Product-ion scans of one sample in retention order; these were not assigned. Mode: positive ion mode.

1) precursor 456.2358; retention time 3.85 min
# large
136.077 229.154 235.144 405.209
# small
119.050 137.078 156.079 197.134 211.137 217.132 230.113 237.153 245.126 280.150 286.171 292.126 294.188 315.169 336.178 340.145 342.181 376.193 383.224 399.199 407.188 426.232 435.232 439.192 439.706 449.207

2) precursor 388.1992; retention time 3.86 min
# large
110.072 168.084 171.149 186.080 199.064 215.062 217.089 229.159 240.106 246.085 270.178 273.082 297.145 313.125 320.148 331.661 337.664 346.170 359.670 361.672 368.157 368.669 368.710 369.173 381.717 384.153 385.163

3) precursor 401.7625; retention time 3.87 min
# large
110.072 166.062 178.136 183.150 211.145 223.155 229.155 230.157 234.123 251.149 252.157 261.135 279.145 362.181 364.232 365.239 376.199 377.198
# small
184.154 217.152 221.103 228.169 235.153 280.152 346.221

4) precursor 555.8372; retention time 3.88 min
# large
141.102 155.120 183.112 183.147 200.140 211.149 215.142 228.134 229.160 326.206 417.259 445.260 530.346
# small
110.071 116.072 162.103 186.126 196.119 201.126 201.148 228.162 251.150 326.171 328.196 348.199 360.195 365.247 370.737 385.743 409.174 423.244 442.276 446.258 461.292 496.255 531.348

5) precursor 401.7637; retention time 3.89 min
# large
110.071 111.079 116.070 166.061 179.131 183.151 211.145 221.099 223.155 229.154 230.158 234.124 249.095 251.150 252.151 279.147 296.242 318.234 348.213 362.180 364.234 365.238 376.195
# small
102.057 140.068 176.074 197.129 206.136 212.145 215.136 217.148 233.134 261.132 310.211 358.179 377.206

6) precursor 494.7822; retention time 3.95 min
# large
118.087 120.088 127.087 136.077 137.082 155.080 167.111 171.077 183.149 184.156 211.141 218.136 226.148 229.149 235.145 245.125 246.132 251.157 252.137 254.150 263.139 302.146 315.181 335.149 337.224 352.177 360.189 365.221 399.203 419.199 437.215 471.303 482.290 483.293 484.283 492.259

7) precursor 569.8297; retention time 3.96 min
# large
171.148 185.166 199.107 199.145 209.091 213.162 227.103 229.156 243.136 245.112 246.115 342.177 343.182 358.197 405.217 427.271 455.265 456.266 472.294 486.275 555.334
# small
120.080 132.104 148.060 183.152 195.111 198.128 200.150 211.146 212.103 214.156 228.105 307.141 308.201 355.165 473.297

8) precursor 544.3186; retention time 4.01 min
# large
110.072 116.071 120.079 127.089 155.081 156.085 183.146 195.116 211.103 211.143 223.155 229.151 251.148 252.141 261.132 279.142 284.136 302.147 325.184 342.172 348.203 370.216 392.233 393.236 416.244 461.282 462.291 489.276 495.276
# small
195.158 217.135 233.125 245.127 365.230 374.214 512.285

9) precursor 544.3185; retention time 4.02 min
# large
110.074 116.073 120.082 127.087 155.083 156.085 173.132 183.150 211.118 211.146 212.121 217.133 228.171 229.156 233.127 247.119 251.148 261.123 274.154 279.140 302.148 324.229 326.207 344.180 346.220 348.205 349.207 392.233 393.233 415.737 433.284 461.291 462.286 473.288 474.238 495.271

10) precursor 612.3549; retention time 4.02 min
# large
120.083 171.150 197.127 199.103 199.144 200.110 217.133 227.103 228.107 230.123 245.121 247.131 342.179 344.179 345.190 455.256 472.293 486.270 555.319 583.325
# small
169.133 183.114 229.116 229.156 246.117 252.132 286.166 296.195 298.215 326.169 343.187 421.280 427.284 456.273 554.332 584.319

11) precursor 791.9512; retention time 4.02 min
# large
171.150 183.150 211.141 245.117 326.208 327.210 530.282 530.782 578.805 635.350 635.850 636.350 692.882 693.384 693.882 791.950
# small
116.075 199.145 212.146 229.152 261.125 342.170 428.223 473.746 579.308 583.311 621.847 636.852 637.361 693.929 694.332 694.387 734.425 781.459 788.457 789.332

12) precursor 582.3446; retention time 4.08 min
# large
147.077 155.082 211.145 229.155 244.130 245.130
# small
116.072 126.055 148.083 169.134 183.148 209.133 227.109 228.169 230.111 284.142 302.129 302.150 310.219 311.221 337.211 368.244 371.211 423.305 427.261 440.261 455.261 470.273 498.270 520.341 551.243 553.330 554.340

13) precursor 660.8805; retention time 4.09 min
# large
169.136 197.129 199.108 209.091 227.103 229.117 230.117 247.128 296.198 326.170 342.185 344.181 345.184 395.265 455.262 583.326
# small
101.070 120.083 136.077 195.115 212.139 228.105 229.154 245.127 295.188 297.198 346.183 358.211 425.258 427.271 454.229 472.295 492.320 555.331 584.322 584.345

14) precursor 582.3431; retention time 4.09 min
# large
155.084 183.145 211.143 229.152 244.127 245.131 310.217 354.210 553.343
# small
120.082 127.089 147.079 148.081 159.081 212.135 217.130 219.082 231.127 233.101 280.183 284.135 295.140 302.149 334.199 338.141 356.194 360.190 388.250 407.264 413.860 453.252 470.289 484.281 498.273 558.008 572.323

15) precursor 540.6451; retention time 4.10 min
# large
101.077 111.064 126.092 147.078 155.118 169.136 170.135 183.111 183.149 186.124 197.127 200.138 201.126 201.147 203.109 211.143 215.138 228.137 229.146 259.099 263.138 288.154 296.214 298.168 308.194 360.188 361.200 365.241 386.205 407.245 409.250 426.276 459.251 468.250 521.746 524.283

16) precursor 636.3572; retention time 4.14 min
# large
110.071 116.071 129.075 136.078 166.086 169.136 183.150 185.163 199.150 211.142 213.163 226.120 227.098 229.156 233.134 245.127 261.122 264.151 265.151 279.142 326.170 326.210 329.129 341.189 342.186 365.209 373.188 376.185 428.267 486.274 491.248 579.249 583.326 584.320 598.624 615.395

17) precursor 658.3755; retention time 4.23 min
# large
197.129 211.144 217.133 229.159 244.129 245.114 246.121 306.142 310.213 314.187 342.181 358.224 360.213 397.244 455.270 472.298 486.265 571.383 583.323 584.329 624.276 643.562 650.377
# small
198.127 200.141 252.148 295.703 296.205 308.205 319.674 428.278 573.974 622.371 638.351 655.354 656.384

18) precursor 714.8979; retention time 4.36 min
# large
129.101 130.109 132.101 155.080 159.095 183.152 229.150 243.102 261.102 297.143 305.036 315.141 316.187 321.204 326.204 337.216 380.103 383.229 383.300 384.234 388.174 445.281 507.249 513.431 516.806 523.640 604.323 605.301 635.563 649.346 653.009 656.705 669.151 699.323 711.908 712.358

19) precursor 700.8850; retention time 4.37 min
# large
127.076 155.086 183.147 211.142 228.108 229.157 243.132 244.131 245.115 274.162 286.175 292.166 302.146 305.695 320.133 337.227 340.260 371.207 383.228 384.243 388.786 484.271 509.766 512.292 530.305 531.241 554.334 563.279 564.373 583.361 611.354 612.362 627.365 630.098 644.027 699.280

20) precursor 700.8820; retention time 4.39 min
# large
169.125 183.152 188.106 211.154 218.115 229.153 245.117 286.180 299.118 302.151 310.215 321.910 325.187 337.223 367.204 383.228 395.260 402.732 410.236 457.251 473.277 489.261 493.532 546.265 576.971 583.321 605.023 609.743 612.355 622.332 628.301 630.659 633.010 644.003 645.003 697.845

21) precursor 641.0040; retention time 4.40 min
# large
187.117 195.078 229.075 229.152 230.114 230.167 249.083 278.891 291.980 296.120 308.173 310.231 326.236 357.218 374.674 374.942 380.272 409.275 441.235 455.279 480.698 486.475 522.143 536.968 542.810 544.447 555.368 567.528 573.696 584.308 597.874 602.018 603.032 630.301 637.931 640.995

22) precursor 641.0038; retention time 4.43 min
# large
136.079 168.059 203.067 217.121 229.154 232.123 235.182 244.123 245.185 256.143 285.160 326.196 328.167 342.252 357.201 358.079 359.088 365.219 440.741 452.202 472.972 486.092 513.058 514.228 540.018 541.823 555.741 567.334 583.323 602.025 603.029 603.361 606.733 610.335 619.577 630.799

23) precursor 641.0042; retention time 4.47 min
# large
166.085 183.154 184.150 209.132 230.114 245.120 257.108 283.164 285.131 310.979 326.139 326.209 333.085 345.281 353.964 388.924 392.899 396.168 398.125 440.970 459.763 486.290 493.150 496.946 518.003 535.062 537.362 542.960 583.324 595.320 598.786 602.017 625.157 631.306 639.291 639.368

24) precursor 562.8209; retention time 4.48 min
# large
115.039 120.074 133.072 168.119 193.096 200.133 212.100 230.123 235.981 255.105 326.163 332.039 356.978 362.206 369.210 378.661 386.125 394.209 427.269 428.276 436.192 438.459 451.219 455.260 456.711 457.280 474.773 476.724 496.239 498.736 500.723 515.265 516.768 525.277 547.740 561.250

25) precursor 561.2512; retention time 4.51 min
# large
120.083 136.077 171.145 183.149 194.859 212.145 215.033 217.130 227.091 228.141 229.117 229.147 235.152 264.161 288.901 308.162 344.179 345.665 355.143 356.193 366.211 411.682 431.181 443.782 449.129 451.004 452.968 464.292 476.220 502.041 509.120 512.284 525.760 545.262 552.750 561.257

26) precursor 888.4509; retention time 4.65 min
# large
112.992 186.123 215.124 229.155 263.140 286.138 286.169 287.173 320.092 329.241 331.156 343.102 359.157 360.189 383.229 384.229 401.111 427.227 497.056 506.259 653.426 658.733 698.168 698.995 727.018 728.417 740.148 750.010 754.642 764.052 770.196 773.213 792.622 804.834 838.391 863.424

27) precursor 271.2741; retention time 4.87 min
# large
109.102 143.093 158.026 199.059 240.235 241.232 254.253 269.166
# small
143.886 145.031 212.207 244.181

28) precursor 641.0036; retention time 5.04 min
# large
168.858 262.034 272.162 360.704 405.016 428.204 434.759 439.219 457.111 476.989 478.965 481.094 491.075 508.977 511.010 518.016 537.010 538.018 540.998 541.395 544.981 546.171 549.963 551.632 562.034 602.029 602.140 603.936 607.551 617.981 640.995
# small
374.015 496.786 513.922 521.988 602.185

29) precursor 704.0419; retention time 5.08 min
# large
249.025 434.098 445.947 458.881 498.254 559.769 581.031 602.213 604.909 614.883 644.016 659.321
# small
152.894 307.134 465.247 510.079 517.999 522.669 524.322 534.789 540.010 543.002 548.616 557.038 582.034 602.027 615.980 616.051 639.180 652.316 679.983

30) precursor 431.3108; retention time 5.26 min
# large
152.958 174.849 203.094 249.091 254.248 255.253 257.070 258.180 322.016 429.284
# small
222.898 256.058 299.811 311.925 319.169 322.843 322.997 339.213 340.788 354.164 401.267 409.049

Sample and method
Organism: Vibrio mediterranei and Vibrio coralliilyticus
Acquired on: maXis
Study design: Oculina patagonica corals and the pathogens Vibrio mediterranei and Vibrio coralliilyticus were studied alone and together, in petri-dish cultures and in coral experiments at 20 and 28 °C. Corals were uninfected, infected, or exposed to vibrios enclosed in dialysis membranes. The aim was to see how Vibrio competition changes coral metabolomes.
Sample: material: bacterial culture; treatment: coculture; method: C18 reversed phase, ESI positive, maXis Q-TOF; setting: 28 °C
Data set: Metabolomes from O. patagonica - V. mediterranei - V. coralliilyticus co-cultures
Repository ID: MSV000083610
